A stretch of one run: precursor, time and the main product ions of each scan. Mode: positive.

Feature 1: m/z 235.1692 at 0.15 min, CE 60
235.169 (100),
57.071 (90),
72.938 (67),
179.107 (36),
113.964 (19),
55.935 (15),
51.941 (14),
225.884 (13),
90.948 (9),
131.974 (9),
124.950 (9),
197.890 (8),
67.935 (8),
92.895 (7)

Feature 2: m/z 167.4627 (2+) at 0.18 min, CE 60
90.904 (100),
72.938 (67),
116.966 (62),
55.935 (53),
120.466 (41),
67.936 (35),
149.941 (34),
80.946 (28),
131.974 (28),
90.948 (27),
113.964 (24),
102.949 (24),
128.951 (23),
120.951 (19)

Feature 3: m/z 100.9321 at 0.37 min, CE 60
55.055 (100),
59.050 (37),
59.931 (33),
83.050 (27),
89.002 (27),
98.008 (26),
58.066 (14),
72.938 (6),
99.006 (6),
55.019 (4),
73.029 (4),
57.034 (4),
56.050 (4),
56.966 (3)

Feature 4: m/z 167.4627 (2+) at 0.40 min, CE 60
116.966 (100),
90.904 (96),
72.938 (87),
80.946 (56),
55.935 (54),
102.949 (39),
90.948 (35),
149.940 (32),
113.964 (27),
142.982 (20),
131.974 (20),
144.966 (17),
126.956 (17),
53.940 (17)

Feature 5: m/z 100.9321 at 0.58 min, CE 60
55.055 (100),
59.931 (40),
59.050 (30),
83.050 (27),
98.008 (26),
89.002 (25),
58.066 (15),
72.938 (7),
76.934 (5),
56.966 (5),
55.019 (5),
90.001 (4),
71.952 (4),
73.040 (3)

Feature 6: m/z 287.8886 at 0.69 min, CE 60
92.305 (100),
72.938 (75),
180.888 (67),
58.216 (65),
136.416 (59),
78.559 (57),
77.578 (54),
92.964 (52),
53.798 (52),
88.345 (51),
83.168 (50),
57.290 (48),
52.395 (48),
52.392 (46)

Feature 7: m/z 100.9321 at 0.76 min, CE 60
55.055 (100),
59.931 (56),
98.008 (38),
59.050 (34),
83.050 (30),
89.003 (29),
58.066 (14),
99.006 (12),
72.938 (5),
55.019 (5),
56.966 (4),
73.040 (4),
58.029 (4),
73.029 (4)

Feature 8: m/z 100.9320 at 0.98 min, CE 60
55.055 (100),
59.931 (53),
98.008 (46),
89.003 (43),
83.050 (25),
59.050 (25),
76.934 (12),
58.066 (11),
73.040 (4),
56.966 (4),
56.050 (4),
99.006 (4),
58.934 (3),
58.029 (3)

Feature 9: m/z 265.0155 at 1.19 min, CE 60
162.994 (100),
134.999 (94),
218.984 (94),
190.989 (56),
153.009 (53),
164.991 (26),
136.996 (20),
192.986 (17),
105.003 (13),
84.960 (10),
237.013 (10),
200.973 (8),
116.988 (7),
155.007 (7)

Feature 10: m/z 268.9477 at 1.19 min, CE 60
258.964 (100),
192.990 (83),
248.979 (67),
220.984 (54),
230.968 (50),
134.999 (39),
162.994 (39),
211.000 (38),
238.994 (32),
153.009 (23),
84.960 (16),
240.952 (9),
56.966 (7),
222.979 (7)

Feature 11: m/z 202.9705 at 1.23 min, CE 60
136.996 (100),
164.991 (81),
155.007 (59),
192.986 (40),
56.966 (15),
70.066 (5),
84.960 (5),
153.009 (5),
72.938 (5),
118.986 (4),
105.004 (4),
134.999 (4),
107.002 (4),
84.082 (4)

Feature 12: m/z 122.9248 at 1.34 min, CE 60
105.004 (100),
86.993 (40),
68.983 (16),
100.025 (13),
95.050 (9),
118.035 (5),
106.004 (4),
79.055 (3),
58.999 (3),
81.071 (3),
67.055 (2),
80.050 (2)

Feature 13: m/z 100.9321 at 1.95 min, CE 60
55.055 (100),
59.050 (31),
59.931 (21),
56.050 (18),
83.050 (17),
55.019 (7),
58.066 (3),
59.941 (3),
84.081 (3),
56.966 (3),
72.938 (2),
53.039 (2)

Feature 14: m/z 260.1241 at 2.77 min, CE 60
260.123 (100),
84.081 (83),
87.045 (55),
86.061 (53),
146.092 (49),
70.066 (24),
56.050 (19),
55.055 (17),
200.103 (15),
86.097 (14),
242.114 (14),
60.056 (13),
84.045 (12),
69.034 (11)

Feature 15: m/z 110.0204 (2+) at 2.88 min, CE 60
87.005 (100),
113.964 (77),
131.974 (30),
96.010 (23),
72.938 (19),
90.948 (12),
87.506 (6),
98.513 (5),
77.999 (3),
55.935 (3),
88.004 (3),
97.010 (3),
75.497 (3),
115.964 (3)

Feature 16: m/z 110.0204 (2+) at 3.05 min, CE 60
87.005 (100),
113.964 (75),
96.010 (28),
131.974 (27),
72.938 (19),
90.948 (11),
98.512 (7),
87.506 (5),
77.999 (4),
55.935 (3),
88.005 (3),
115.964 (2)

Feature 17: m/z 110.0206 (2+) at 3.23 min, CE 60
87.005 (100),
113.964 (73),
131.974 (29),
96.010 (23),
72.938 (19),
90.948 (10),
98.512 (4),
87.506 (4),
77.999 (4),
55.935 (2),
88.005 (2)

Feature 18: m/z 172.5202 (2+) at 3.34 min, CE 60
71.930 (100),
148.977 (75),
125.961 (57),
72.938 (56),
107.951 (52),
89.940 (46),
130.966 (37),
90.904 (24),
90.948 (15),
162.055 (15),
55.935 (14),
113.964 (11),
70.066 (10),
149.941 (9)

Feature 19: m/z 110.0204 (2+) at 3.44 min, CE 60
87.005 (100),
113.964 (81),
131.974 (28),
72.938 (25),
96.010 (23),
90.948 (11),
87.506 (7),
98.512 (5),
77.999 (5),
55.935 (4)

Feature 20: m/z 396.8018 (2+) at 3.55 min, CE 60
114.092 (100),
96.081 (22),
69.071 (19),
79.055 (15),
209.165 (9),
113.108 (7),
72.082 (7),
115.095 (4),
67.055 (4),
228.160 (4),
322.248 (3),
97.065 (3),
226.191 (3),
435.332 (3)

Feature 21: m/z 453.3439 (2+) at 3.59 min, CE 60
114.092 (100),
96.081 (25),
69.071 (16),
209.165 (12),
79.055 (10),
113.108 (9),
84.082 (4),
115.095 (4),
228.159 (4),
226.191 (4),
322.250 (3),
110.072 (3),
227.176 (3),
97.065 (3)

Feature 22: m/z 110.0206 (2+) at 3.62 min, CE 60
87.005 (100),
113.964 (94),
72.938 (29),
131.974 (28),
96.010 (25),
90.948 (12),
87.506 (5),
55.935 (5),
77.999 (5),
98.513 (4),
88.005 (2)

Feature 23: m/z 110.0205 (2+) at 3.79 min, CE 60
87.005 (100),
113.964 (70),
131.974 (26),
96.010 (22),
72.938 (19),
90.948 (10),
98.513 (8),
87.506 (5),
77.999 (3),
55.935 (3),
75.497 (2)

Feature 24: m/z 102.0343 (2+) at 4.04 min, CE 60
56.966 (100),
58.066 (37),
67.511 (32),
76.516 (27),
79.018 (22),
88.024 (21),
61.040 (13),
60.045 (8),
58.505 (6),
74.097 (5),
74.061 (4),
85.521 (3),
56.050 (3),
99.532 (3)

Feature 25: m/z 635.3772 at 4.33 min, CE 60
329.183 (100),
148.074 (2)

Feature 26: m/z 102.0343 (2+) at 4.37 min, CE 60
56.966 (100),
58.066 (36),
67.511 (28),
76.516 (26),
88.024 (21),
79.019 (19),
61.040 (12),
60.045 (9),
74.061 (5),
58.505 (5),
74.097 (4),
85.521 (4),
56.050 (3),
92.304 (3)

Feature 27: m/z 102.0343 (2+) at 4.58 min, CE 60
56.966 (100),
58.066 (42),
67.511 (29),
76.516 (25),
79.018 (21),
88.024 (19),
61.040 (14),
60.045 (12),
74.097 (7),
58.505 (6),
74.061 (4),
90.526 (4),
61.049 (3),
56.050 (2)

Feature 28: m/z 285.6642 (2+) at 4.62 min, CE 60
56.966 (100),
91.055 (42),
81.071 (37),
105.070 (36),
67.055 (33),
215.119 (33),
224.124 (31),
79.055 (31),
55.055 (22),
119.086 (22),
95.086 (22),
107.086 (21),
93.070 (20),
133.101 (17)

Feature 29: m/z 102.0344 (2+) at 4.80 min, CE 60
56.966 (100),
58.066 (42),
67.511 (31),
79.019 (22),
76.516 (21),
88.024 (19),
61.040 (13),
60.045 (12),
58.506 (5),
74.097 (4),
74.061 (4),
61.049 (3),
85.521 (3),
56.050 (2)

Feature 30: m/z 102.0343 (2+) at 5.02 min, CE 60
56.966 (100),
58.066 (48),
76.516 (27),
67.511 (26),
88.024 (18),
79.019 (18),
61.040 (12),
60.045 (11),
58.505 (7),
74.097 (6),
74.061 (4),
61.049 (4),
56.050 (3),
99.532 (3)

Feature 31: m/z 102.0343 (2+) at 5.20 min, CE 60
56.966 (100),
58.066 (45),
67.511 (31),
76.516 (26),
79.019 (22),
88.024 (19),
61.040 (11),
60.045 (9),
58.505 (8),
74.097 (6),
85.521 (4),
61.049 (4),
74.061 (3),
92.303 (3)

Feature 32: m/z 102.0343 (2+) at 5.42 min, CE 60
56.966 (100),
58.066 (46),
67.511 (27),
76.516 (27),
79.019 (20),
88.024 (17),
61.040 (14),
60.045 (10),
74.097 (8),
58.506 (5),
56.050 (3),
61.049 (3),
74.061 (3),
70.014 (3)

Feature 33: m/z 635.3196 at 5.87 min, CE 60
224.059 (100),
349.143 (64),
56.966 (51),
331.140 (51),
242.069 (46),
343.145 (24),
367.154 (23),
385.138 (13),
131.086 (12),
254.072 (12),
164.046 (11),
240.056 (11),
409.884 (11),
497.679 (11)

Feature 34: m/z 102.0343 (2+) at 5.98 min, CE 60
56.966 (100),
58.066 (70),
67.511 (26),
88.024 (25),
76.516 (22),
79.018 (19),
60.045 (17),
61.040 (15),
74.097 (11),
61.049 (5),
74.061 (4),
56.050 (4),
58.505 (2),
72.082 (2)

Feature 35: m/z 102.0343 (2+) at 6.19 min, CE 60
56.966 (100),
58.066 (74),
67.511 (27),
79.019 (24),
61.040 (21),
88.024 (20),
76.516 (20),
60.045 (20),
74.097 (12),
58.505 (7),
61.049 (5),
74.061 (5),
85.521 (4),
56.050 (4)

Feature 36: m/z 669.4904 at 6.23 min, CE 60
669.490 (100),
355.242 (1),
396.903 (1),
295.313 (1),
235.951 (1)

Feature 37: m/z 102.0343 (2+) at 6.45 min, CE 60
56.966 (100),
58.066 (81),
67.511 (28),
79.018 (23),
76.516 (19),
88.024 (18),
61.040 (17),
60.045 (16),
74.097 (11),
61.049 (6),
74.061 (5),
58.505 (5),
90.526 (4),
56.050 (4)

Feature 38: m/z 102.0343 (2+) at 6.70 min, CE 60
56.966 (100),
58.066 (90),
67.511 (28),
76.516 (22),
88.024 (19),
79.019 (18),
60.045 (16),
74.097 (15),
61.040 (13),
74.061 (7),
61.049 (6),
56.050 (5),
58.506 (5),
92.307 (2)

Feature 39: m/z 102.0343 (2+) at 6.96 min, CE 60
58.066 (100),
56.966 (95),
67.511 (27),
60.045 (21),
61.040 (18),
76.516 (16),
88.024 (15),
79.018 (15),
74.097 (13),
61.049 (7),
74.061 (5),
72.081 (4),
84.081 (4),
58.505 (4)

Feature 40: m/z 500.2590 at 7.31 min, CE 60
107.967 (100),
415.281 (18),
437.265 (8)

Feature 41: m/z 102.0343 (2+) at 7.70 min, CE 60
58.066 (100),
56.966 (49),
60.045 (18),
61.040 (18),
74.097 (15),
67.511 (15),
79.019 (13),
76.516 (12),
88.024 (9),
61.049 (6),
74.061 (5),
56.050 (4),
84.081 (4)

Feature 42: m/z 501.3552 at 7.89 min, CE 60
501.360 (100),
59.050 (5),
208.939 (5),
61.011 (4),
72.993 (4)

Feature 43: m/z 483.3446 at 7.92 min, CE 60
483.346 (100),
87.045 (2),
91.055 (2),
81.071 (2),
200.893 (2),
220.190 (1),
100.103 (1),
76.063 (1),
88.985 (1),
129.067 (1)

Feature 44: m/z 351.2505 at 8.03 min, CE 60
351.249 (100),
91.055 (26),
95.086 (23),
93.070 (22),
79.055 (22),
105.070 (20),
81.071 (19),
147.117 (19),
131.086 (18),
148.105 (17),
55.055 (17),
76.931 (15),
92.903 (14)

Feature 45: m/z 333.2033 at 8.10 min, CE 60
55.055 (100),
93.070 (83),
95.086 (80),
89.054 (77),
53.986 (58)

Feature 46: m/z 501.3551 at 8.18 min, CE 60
501.362 (100),
67.055 (8),
119.086 (8),
105.070 (7),
57.935 (7),
106.014 (7)

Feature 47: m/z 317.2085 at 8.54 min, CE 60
317.208 (100),
119.086 (28),
79.055 (23),
81.071 (23),
95.087 (21),
87.994 (21),
86.905 (20),
55.907 (19),
93.070 (19),
56.936 (15)

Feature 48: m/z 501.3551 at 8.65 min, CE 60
501.355 (100),
154.020 (4),
91.055 (3),
79.054 (3),
123.060 (3),
81.893 (2)

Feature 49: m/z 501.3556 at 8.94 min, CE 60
501.354 (100),
91.055 (6),
53.039 (6),
409.815 (6),
93.071 (6),
207.164 (6),
87.044 (5)

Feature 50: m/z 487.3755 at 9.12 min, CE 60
487.379 (100),
105.070 (4),
91.055 (3),
95.086 (3),
67.055 (3),
55.055 (3),
79.055 (2)

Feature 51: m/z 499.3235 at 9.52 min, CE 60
499.324 (100),
89.060 (11),
57.071 (9),
347.257 (8),
73.029 (7),
59.050 (7),
55.055 (6),
105.070 (6)

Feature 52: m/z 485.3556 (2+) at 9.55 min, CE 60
89.060 (100),
133.086 (37),
87.045 (31),
73.029 (26),
485.357 (20),
71.086 (13),
177.112 (7),
85.102 (6),
73.066 (6),
105.070 (5),
93.070 (4),
69.071 (4),
323.159 (4),
742.561 (3)

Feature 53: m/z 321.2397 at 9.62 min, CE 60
321.239 (100),
55.055 (20),
67.055 (18),
95.086 (18),
79.055 (17),
81.070 (17),
91.055 (15),
93.070 (11),
69.071 (11),
116.974 (10),
115.018 (10),
105.070 (10),
78.113 (10),
188.127 (10)

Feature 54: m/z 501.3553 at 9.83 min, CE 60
501.353 (100),
368.125 (2),
91.055 (2),
393.258 (2),
81.071 (2),
86.015 (1)

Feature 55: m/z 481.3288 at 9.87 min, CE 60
191.104 (100),
481.324 (69),
329.244 (59),
313.250 (11),
70.066 (9),
55.055 (7),
291.232 (7),
186.793 (6)

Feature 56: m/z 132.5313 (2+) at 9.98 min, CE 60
89.003 (100),
98.008 (85),
117.960 (68),
100.510 (34),
118.968 (22),
135.970 (20),
88.005 (15),
115.964 (14),
97.010 (12),
109.516 (10),
59.931 (8),
107.013 (7),
97.512 (7),
90.001 (6)

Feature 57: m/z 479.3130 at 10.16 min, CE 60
479.312 (100),
327.192 (30),
395.256 (12),
69.070 (3),
279.218 (2),
461.677 (2),
425.978 (2),
166.815 (2),
55.019 (2),
100.989 (2),
185.976 (1),
93.077 (1),
67.062 (1)

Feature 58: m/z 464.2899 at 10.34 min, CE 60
315.229 (100),
464.290 (100),
172.049 (7),
192.112 (5),
82.074 (4),
55.055 (4),
286.018 (4),
72.032 (3)

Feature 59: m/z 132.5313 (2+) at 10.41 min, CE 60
98.008 (100),
89.003 (96),
117.960 (75),
100.510 (36),
118.968 (25),
135.970 (23),
115.964 (15),
97.010 (14),
88.005 (13),
109.516 (13),
107.013 (9),
59.931 (7),
97.512 (7),
99.006 (7)

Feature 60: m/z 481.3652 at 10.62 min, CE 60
481.366 (100),
191.104 (50),
329.245 (33),
313.250 (19),
397.309 (4),
463.357 (2),
337.078 (2),
67.090 (1)

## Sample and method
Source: Rattus norvegicus
MS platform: Thermo Q Exactive Orbitrap
Sample: dose: 0.315 g/kg body weight; material: feces; treatment: Rhododendron molle extract; health: CCl4-induced liver fibrosis; time: 2 weeks; chromatography: Reversed phase; ACQUITY UPLC HSS T3 (100 x 2.1mm, 1.8um)
Data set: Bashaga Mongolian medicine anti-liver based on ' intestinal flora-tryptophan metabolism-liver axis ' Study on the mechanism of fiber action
